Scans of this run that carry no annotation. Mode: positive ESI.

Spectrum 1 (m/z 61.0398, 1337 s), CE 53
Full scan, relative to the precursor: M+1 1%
61.0401 100
61.0846 2

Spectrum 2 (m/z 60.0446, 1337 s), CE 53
60.0448 24
60.0561 100
60.0812 27

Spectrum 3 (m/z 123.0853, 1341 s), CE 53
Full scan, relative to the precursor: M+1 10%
53.7311 26
59.0678 29
67.8412 36
80.0498 90
83.2885 37
96.0447 100
100.7342 34
104.8390 33

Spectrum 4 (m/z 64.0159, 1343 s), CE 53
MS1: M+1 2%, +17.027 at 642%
51.0962 81
64.0183 100

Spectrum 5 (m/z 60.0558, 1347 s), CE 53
60.0449 22
60.0561 100
60.0812 27

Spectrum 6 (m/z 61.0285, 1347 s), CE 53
50.1077 85
57.7454 100

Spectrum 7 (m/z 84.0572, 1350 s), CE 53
56.0500 100
74.0967 30
75.0971 25

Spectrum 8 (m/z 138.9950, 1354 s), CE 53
82.4467 85
109.0285 93
118.5147 100
136.0696 85

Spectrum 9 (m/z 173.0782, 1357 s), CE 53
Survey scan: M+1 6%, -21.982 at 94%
85.9303 41
86.0966 79
91.9506 64
151.0224 40
173.0795 100

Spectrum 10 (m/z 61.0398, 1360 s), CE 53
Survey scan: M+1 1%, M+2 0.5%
57.2133 1
59.4675 1
61.0401 100

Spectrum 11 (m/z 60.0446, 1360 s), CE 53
60.0449 23
60.0561 100
60.0812 27

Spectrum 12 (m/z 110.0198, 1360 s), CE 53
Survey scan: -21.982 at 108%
51.1288 80
63.9954 97
69.6873 100
80.9277 96
95.6185 96

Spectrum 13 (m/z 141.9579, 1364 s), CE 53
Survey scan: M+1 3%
51.5723 37
55.9014 33
57.6676 33
81.2137 38
90.8278 48
90.8559 42
91.9497 51
96.8493 40
101.0792 100

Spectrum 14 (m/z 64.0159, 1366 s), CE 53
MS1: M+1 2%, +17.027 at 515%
52.6443 100
55.1685 99
57.4839 91

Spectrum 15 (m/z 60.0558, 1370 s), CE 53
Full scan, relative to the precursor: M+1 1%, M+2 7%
60.0448 24
60.0561 100
60.0812 29

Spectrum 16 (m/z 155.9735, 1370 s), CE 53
54.8215 72
62.8663 77
116.9669 84
130.7901 84
146.6672 100

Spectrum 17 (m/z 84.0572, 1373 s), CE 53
56.0500 100
61.9821 17
79.9561 20

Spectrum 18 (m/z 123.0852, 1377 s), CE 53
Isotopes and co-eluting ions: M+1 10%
55.3157 26
60.2291 26
71.6702 31
78.5972 30
80.0498 100
96.0446 79
106.3368 31
121.5605 32

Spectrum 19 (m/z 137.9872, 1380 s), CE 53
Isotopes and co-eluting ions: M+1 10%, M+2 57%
55.9349 100
90.8696 64
117.9766 63

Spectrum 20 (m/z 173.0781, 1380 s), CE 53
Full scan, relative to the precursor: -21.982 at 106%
68.9727 43
69.5755 47
85.2701 58
86.0965 100
120.4182 57
125.2491 64
151.6099 61
173.0788 73

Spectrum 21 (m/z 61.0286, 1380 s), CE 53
58.7566 100

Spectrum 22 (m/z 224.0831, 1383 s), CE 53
55.9349 14
56.9427 98
72.9374 100
90.9480 27
108.9586 4
113.9640 61
125.0156 27
131.9746 41
141.9590 12
154.9907 8
159.9697 30
182.9859 7
207.0573 5

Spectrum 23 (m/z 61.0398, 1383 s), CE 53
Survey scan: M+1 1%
52.4693 1
54.9107 1
61.0401 100

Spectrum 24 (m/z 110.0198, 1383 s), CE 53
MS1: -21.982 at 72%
66.4820 94
68.8823 88
98.5684 100
103.4849 84

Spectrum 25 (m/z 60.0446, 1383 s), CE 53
60.0448 20
60.0561 100
60.0812 27

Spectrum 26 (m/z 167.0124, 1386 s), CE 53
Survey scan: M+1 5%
50.1355 67
52.7057 58
55.9715 64
56.2255 67
57.3190 65
79.5538 64
84.5431 75
84.9599 83
126.0188 100

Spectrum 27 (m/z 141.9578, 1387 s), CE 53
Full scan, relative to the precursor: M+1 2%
57.5013 75
101.0795 100
110.5653 94
127.1970 92
133.3223 94

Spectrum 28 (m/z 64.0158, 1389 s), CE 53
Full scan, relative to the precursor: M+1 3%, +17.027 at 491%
51.9808 93
54.3553 100
56.3346 93
56.8167 100

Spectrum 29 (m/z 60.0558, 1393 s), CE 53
60.0449 20
60.0561 100
60.0812 24

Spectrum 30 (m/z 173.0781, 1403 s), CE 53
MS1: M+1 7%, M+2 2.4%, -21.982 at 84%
59.9242 46
72.0691 55
86.0966 83
161.1755 56
173.0786 100

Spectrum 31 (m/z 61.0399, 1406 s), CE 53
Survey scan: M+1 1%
61.0401 100
61.0846 3

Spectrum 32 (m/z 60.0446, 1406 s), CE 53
60.0449 22
60.0561 100
60.0812 26

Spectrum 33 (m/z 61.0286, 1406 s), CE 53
52.0626 100

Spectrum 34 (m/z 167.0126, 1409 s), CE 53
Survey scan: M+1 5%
55.5035 28
56.4207 32
56.9652 67
84.9598 36
90.2287 40
126.0190 100
132.7818 36
146.2070 38

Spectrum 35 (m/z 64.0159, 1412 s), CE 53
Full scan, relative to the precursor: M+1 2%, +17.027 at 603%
51.9827 50
56.3584 61
57.0413 50
64.0184 100

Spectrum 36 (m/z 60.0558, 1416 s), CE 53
60.0449 21
60.0561 100
60.0812 25

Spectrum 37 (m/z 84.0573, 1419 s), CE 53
56.0500 100
60.2903 28
78.7227 31
79.1831 35

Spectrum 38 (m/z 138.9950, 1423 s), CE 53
54.2413 84
62.4589 100
64.7749 99
87.1547 100
96.8996 99

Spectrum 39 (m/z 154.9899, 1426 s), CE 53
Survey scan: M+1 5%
51.8052 41
54.3801 37
57.7170 39
60.4767 37
62.1166 43
70.8331 39
72.9375 100
90.9478 82
110.5380 47
143.2202 50

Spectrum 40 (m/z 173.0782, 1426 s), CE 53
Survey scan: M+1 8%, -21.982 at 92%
83.9578 41
86.0971 57
103.0521 45
173.0794 100

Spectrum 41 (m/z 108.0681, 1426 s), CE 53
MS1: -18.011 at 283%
68.9538 93
73.9969 100
96.9024 99

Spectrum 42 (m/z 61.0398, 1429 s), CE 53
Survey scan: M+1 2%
61.0401 100
61.0847 2

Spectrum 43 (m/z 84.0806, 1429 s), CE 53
56.0499 46
84.0811 100

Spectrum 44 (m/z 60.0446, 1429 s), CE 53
60.0449 20
60.0561 100
60.0812 29

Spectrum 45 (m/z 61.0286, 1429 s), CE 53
55.1756 100
56.2088 80

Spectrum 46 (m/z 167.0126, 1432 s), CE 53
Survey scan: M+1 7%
52.4125 45
54.5628 41
84.9601 57
88.4801 44
90.0422 58
95.3672 37
117.1655 51
126.0195 100
127.1942 37
136.7438 42
141.5156 43

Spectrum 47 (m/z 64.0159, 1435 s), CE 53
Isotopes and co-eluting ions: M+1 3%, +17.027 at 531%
55.8788 100
56.5749 91

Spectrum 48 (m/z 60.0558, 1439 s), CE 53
60.0449 20
60.0561 100
60.0812 25

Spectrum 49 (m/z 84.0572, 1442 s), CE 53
56.0499 100
61.0423 35

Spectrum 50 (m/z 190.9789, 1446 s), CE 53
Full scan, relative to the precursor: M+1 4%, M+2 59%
52.8284 44
53.5830 45
57.2110 53
57.4777 50
72.7325 53
74.5776 45
91.1946 47
105.9634 100
136.7228 53

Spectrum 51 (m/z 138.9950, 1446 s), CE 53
52.9651 81
79.1002 97
82.9524 90
99.3853 100

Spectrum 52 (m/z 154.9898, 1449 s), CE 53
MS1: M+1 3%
51.4840 27
51.6282 32
70.7772 37
72.9375 100
74.1279 40
90.9481 37

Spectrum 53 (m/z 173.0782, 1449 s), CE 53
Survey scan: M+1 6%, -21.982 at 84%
86.0967 94
111.1337 56
128.0143 57
128.0237 59
173.0789 100

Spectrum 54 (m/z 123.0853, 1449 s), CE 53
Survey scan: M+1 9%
68.0577 34
76.2189 32
80.0497 88
94.7528 38
96.0447 100
106.4867 35
118.6119 35

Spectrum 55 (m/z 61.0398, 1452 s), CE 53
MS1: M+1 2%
55.8068 1
61.0401 100

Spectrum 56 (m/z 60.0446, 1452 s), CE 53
60.0449 20
60.0561 100
60.0813 27

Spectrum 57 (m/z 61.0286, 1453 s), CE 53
50.4378 100

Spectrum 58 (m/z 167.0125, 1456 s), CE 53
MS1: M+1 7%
58.8091 42
68.0087 49
79.8952 48
126.0189 100

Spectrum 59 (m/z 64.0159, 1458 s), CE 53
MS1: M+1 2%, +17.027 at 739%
50.7180 100
53.7355 63
56.9596 69
59.7477 76

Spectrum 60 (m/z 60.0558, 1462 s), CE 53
60.0448 23
60.0561 100
60.0812 25

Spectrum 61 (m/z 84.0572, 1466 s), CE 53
56.0500 100
80.9870 31

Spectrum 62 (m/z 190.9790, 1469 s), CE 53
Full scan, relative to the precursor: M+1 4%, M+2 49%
58.4104 58
69.4674 81
69.9725 61
89.1461 69
105.9633 100
159.5134 68
160.2133 72
165.2943 73

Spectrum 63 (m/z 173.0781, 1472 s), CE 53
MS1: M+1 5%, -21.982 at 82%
60.7646 40
86.0970 50
90.2910 50
121.4977 43
133.2520 48
134.7843 49
173.0794 100

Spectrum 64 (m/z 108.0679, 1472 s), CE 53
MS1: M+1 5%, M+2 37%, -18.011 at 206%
58.0781 77
62.9994 91
79.1728 94
95.2103 100

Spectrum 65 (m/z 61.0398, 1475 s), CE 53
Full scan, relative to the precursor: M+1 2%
52.0246 1
58.9073 1
61.0401 100

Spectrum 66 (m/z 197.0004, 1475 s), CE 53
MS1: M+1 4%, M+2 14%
61.4232 21
70.9579 36
72.9374 100
94.4907 21
112.9638 22
144.5782 27

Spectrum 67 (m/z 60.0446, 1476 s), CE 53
60.0449 24
60.0561 100
60.0812 26

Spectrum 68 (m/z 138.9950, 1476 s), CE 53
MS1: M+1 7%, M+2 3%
52.4081 87
56.5758 73
78.0375 100
78.4897 84
83.8052 78
85.3878 98

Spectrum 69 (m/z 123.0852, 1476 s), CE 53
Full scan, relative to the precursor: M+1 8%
53.1461 24
55.7227 24
65.4658 28
77.3079 26
80.0496 67
88.8515 32
91.9324 30
96.0447 100
111.7435 28
113.2184 32
116.4308 28

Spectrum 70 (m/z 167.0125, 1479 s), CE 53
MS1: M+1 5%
73.0396 85
84.9602 94
143.9883 100

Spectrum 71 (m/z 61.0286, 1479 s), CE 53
56.7051 100

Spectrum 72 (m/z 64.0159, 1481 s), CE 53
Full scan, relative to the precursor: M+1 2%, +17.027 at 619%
52.7148 72
54.9036 74
64.0184 100

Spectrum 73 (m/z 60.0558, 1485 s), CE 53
60.0448 25
60.0561 100
60.0812 27

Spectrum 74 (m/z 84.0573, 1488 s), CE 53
56.0500 100
67.1941 31

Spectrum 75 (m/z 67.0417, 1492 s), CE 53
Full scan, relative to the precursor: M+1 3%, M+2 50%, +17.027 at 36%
51.7899 76
53.6047 85
60.2699 100
60.6062 78
61.9836 89

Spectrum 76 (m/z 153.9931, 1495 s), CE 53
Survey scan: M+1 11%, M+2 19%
50.3934 49
54.1565 46
57.6598 51
72.9375 90
84.3529 52
114.0920 100
133.9776 58
140.4407 59

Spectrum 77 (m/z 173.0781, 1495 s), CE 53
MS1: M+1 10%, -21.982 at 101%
50.9362 87
55.2673 87
57.6021 87
58.6551 96
86.0962 97
132.1024 100

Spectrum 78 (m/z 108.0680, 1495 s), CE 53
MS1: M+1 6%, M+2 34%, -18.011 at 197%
52.6993 70
63.4619 82
71.2006 79
93.3584 100

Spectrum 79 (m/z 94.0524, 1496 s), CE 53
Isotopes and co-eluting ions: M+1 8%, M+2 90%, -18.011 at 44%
59.4406 93
65.7984 91
79.6677 100

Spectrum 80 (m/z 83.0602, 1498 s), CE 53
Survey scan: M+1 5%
74.0965 46
83.0608 100

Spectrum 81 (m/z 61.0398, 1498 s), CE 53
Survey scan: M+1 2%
50.6222 1
51.1650 2
61.0401 100

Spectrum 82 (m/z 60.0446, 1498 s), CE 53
59.0860 1
60.0448 26
60.0561 100
60.0812 31

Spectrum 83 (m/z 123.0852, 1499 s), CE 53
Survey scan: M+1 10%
53.0665 27
59.9600 27
61.8865 27
80.0497 58
96.0446 100
100.9751 30

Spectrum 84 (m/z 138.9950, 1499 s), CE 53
52.4764 69
52.7813 71
65.5524 97
76.1968 90
99.7513 100

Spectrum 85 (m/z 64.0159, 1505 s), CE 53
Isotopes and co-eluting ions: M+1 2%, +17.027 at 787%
53.5721 100

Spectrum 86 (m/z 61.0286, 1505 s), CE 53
52.7197 89
53.0784 91
53.4320 100
54.1008 91

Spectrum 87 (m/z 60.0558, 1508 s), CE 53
60.0449 25
60.0561 100
60.0812 30

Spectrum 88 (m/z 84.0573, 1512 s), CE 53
56.0499 100
71.3866 34
73.3068 36

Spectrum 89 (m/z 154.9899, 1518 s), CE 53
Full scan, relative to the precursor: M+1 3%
52.0663 65
72.9374 77
114.0917 100
140.0312 82

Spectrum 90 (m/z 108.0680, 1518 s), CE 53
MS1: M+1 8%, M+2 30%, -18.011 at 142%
69.6338 100
82.7185 81

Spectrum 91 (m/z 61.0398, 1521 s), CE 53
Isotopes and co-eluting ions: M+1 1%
50.1363 1
53.5592 1
58.1042 1
61.0401 100

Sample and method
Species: Rattus norvegicus
Instrument: Thermo Q Exactive Orbitrap
Study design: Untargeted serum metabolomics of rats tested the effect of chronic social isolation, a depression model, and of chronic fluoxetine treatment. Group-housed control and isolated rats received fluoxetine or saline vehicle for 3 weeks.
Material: serum
Treatment: fluoxetine
Dose: 15 mg/kg/day
Time: 3 weeks treatment
Health: control (group housed)
Data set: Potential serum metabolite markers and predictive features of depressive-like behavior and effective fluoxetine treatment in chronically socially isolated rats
